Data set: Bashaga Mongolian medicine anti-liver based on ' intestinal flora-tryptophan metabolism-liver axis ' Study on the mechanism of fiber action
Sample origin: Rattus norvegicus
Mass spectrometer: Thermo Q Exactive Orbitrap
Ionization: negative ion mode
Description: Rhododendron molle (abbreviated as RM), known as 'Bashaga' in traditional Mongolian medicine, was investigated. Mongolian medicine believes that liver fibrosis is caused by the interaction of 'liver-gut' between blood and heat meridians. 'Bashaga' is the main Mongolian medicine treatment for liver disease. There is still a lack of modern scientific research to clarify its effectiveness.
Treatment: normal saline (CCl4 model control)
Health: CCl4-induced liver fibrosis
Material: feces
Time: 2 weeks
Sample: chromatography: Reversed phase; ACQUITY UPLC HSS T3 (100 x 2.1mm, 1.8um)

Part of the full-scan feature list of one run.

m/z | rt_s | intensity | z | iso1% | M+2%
275.9059 | 453 | 4.5e4 | - | - | -
296.7362 | 453 | 3.3e4 | - | - | -
177.0912 | 453 | 2.4e4 | - | - | -
276.8677 | 453 | 2.4e4 | - | - | -
571.7090 | 453 | 2.4e4 | - | - | -
391.2252 | 453 | 2.2e4 | - | - | -
337.8764 | 453 | 2.2e4 | - | - | -
227.9344 | 453 | 2.2e4 | - | - | -
340.8355 | 453 | 2.2e4 | - | - | -
145.0497 | 453 | 2.1e4 | - | - | -
229.8738 | 453 | 2.0e4 | - | - | -
389.9213 | 453 | 2.0e4 | - | - | -
231.9312 | 456 | 3.6e5 | - | - | -
187.9410 | 456 | 2.9e5 | - | - | -
197.8890 | 456 | 2.7e5 | - | - | -
207.9305 | 456 | 2.3e5 | - | - | -
104.9267 | 456 | 1.9e5 | - | - | -
212.8840 | 456 | 1.6e5 | - | - | -
180.8987 | 456 | 1.6e5 | - | - | -
188.9323 | 456 | 1.3e5 | - | - | -
395.1522 | 456 | 1.2e5 | - | - | -
334.8633 | 456 | 1.2e5 | - | - | -
349.8670 | 456 | 1.1e5 | - | - | -
362.8754 | 456 | 1.1e5 | - | - | -
353.8486 | 456 | 1.0e5 | - | - | -
338.8587 | 456 | 1.0e5 | - | - | -
159.8858 | 456 | 1.0e5 | - | - | -
249.8486 | 456 | 9.8e4 | - | - | -
199.8860 | 456 | 9.3e4 | - | - | -
222.9130 | 456 | 9.2e4 | - | - | -
196.9257 | 456 | 9.2e4 | - | - | -
659.5098 | 456 | 9.0e4 | - | - | -
313.2384 | 456 | 8.5e4 | - | - | -
221.8419 | 456 | 8.0e4 | - | - | -
252.9161 | 456 | 7.4e4 | - | - | -
229.9156 | 456 | 6.8e4 | - | - | -
420.0927 | 456 | 5.9e4 | - | - | -
168.9305 | 456 | 5.6e4 | - | - | -
472.8336 | 456 | 5.5e4 | - | - | -
233.9302 | 456 | 5.2e4 | - | - | -
492.7709 | 456 | 5.1e4 | - | - | -
179.9354 | 456 | 5.0e4 | - | - | -
299.2592 | 456 | 4.7e4 | - | - | -
494.7894 | 456 | 4.5e4 | - | - | -
161.8836 | 456 | 4.3e4 | - | - | -
496.2674 | 456 | 4.2e4 | - | - | -
476.7759 | 456 | 4.2e4 | - | - | -
523.3636 | 456 | 3.9e4 | - | - | -
280.8687 | 456 | 3.9e4 | - | - | -
335.8620 | 456 | 3.8e4 | - | - | -
309.8564 | 456 | 3.7e4 | - | - | -
316.8145 | 456 | 3.5e4 | - | - | -
191.9278 | 456 | 3.5e4 | - | - | -
194.9236 | 456 | 3.5e4 | - | - | -
241.9113 | 456 | 3.4e4 | - | - | -
188.9120 | 456 | 3.4e4 | - | - | -
299.9189 | 456 | 3.3e4 | - | - | -
232.9316 | 456 | 3.2e4 | - | - | -
138.9057 | 456 | 3.2e4 | - | - | -
170.8700 | 456 | 3.1e4 | - | - | -
211.9207 | 456 | 3.1e4 | - | - | -
306.8156 | 456 | 2.9e4 | - | - | -
174.9326 | 456 | 2.8e4 | - | - | -
188.9411 | 456 | 2.8e4 | - | - | -
303.1998 | 456 | 2.6e4 | - | - | -
184.9015 | 456 | 2.6e4 | - | - | -
102.9323 | 456 | 2.5e4 | - | - | -
375.8438 | 456 | 2.5e4 | - | - | -
138.0185 | 456 | 2.5e4 | - | - | -
401.0875 | 456 | 2.4e4 | - | - | -
477.3059 | 456 | 2.4e4 | - | - | -
223.9113 | 456 | 2.3e4 | - | - | -
117.0180 | 456 | 2.3e4 | - | - | -
121.9428 | 456 | 2.3e4 | - | - | -
129.9584 | 456 | 2.3e4 | - | - | -
220.8725 | 456 | 2.3e4 | - | - | -
138.8590 | 456 | 2.2e4 | - | - | -
261.8746 | 456 | 2.2e4 | - | - | -
243.8931 | 456 | 2.1e4 | - | - | -
489.3224 | 456 | 2.1e4 | - | - | -
210.9492 | 456 | 2.0e4 | - | - | -
115.0387 | 456 | 2.0e4 | - | - | -
130.9425 | 456 | 2.0e4 | - | - | -
394.8903 | 456 | 2.0e4 | - | - | -
189.8648 | 456 | 2.0e4 | - | - | -
195.8945 | 456 | 1.7e4 | - | - | -
561.3276 | 458 | 2.5e5 | - | - | -
529.3016 | 458 | 9.1e4 | - | - | -
549.3199 | 458 | 7.8e4 | 1 | 29 | -
429.2968 | 458 | 7.3e4 | - | - | -
326.8298 | 458 | 6.5e4 | - | - | -
234.8555 | 458 | 6.0e4 | - | - | -
370.8388 | 458 | 5.7e4 | - | - | -
296.8512 | 458 | 3.1e4 | - | - | -
344.8646 | 458 | 2.6e4 | - | - | -
205.9227 | 458 | 2.6e4 | - | - | -
295.8315 | 458 | 2.3e4 | - | - | -
226.8009 | 458 | 2.3e4 | - | - | -
211.9459 | 458 | 1.6e4 | - | - | -
250.8578 | 458 | 1.3e4 | - | - | -
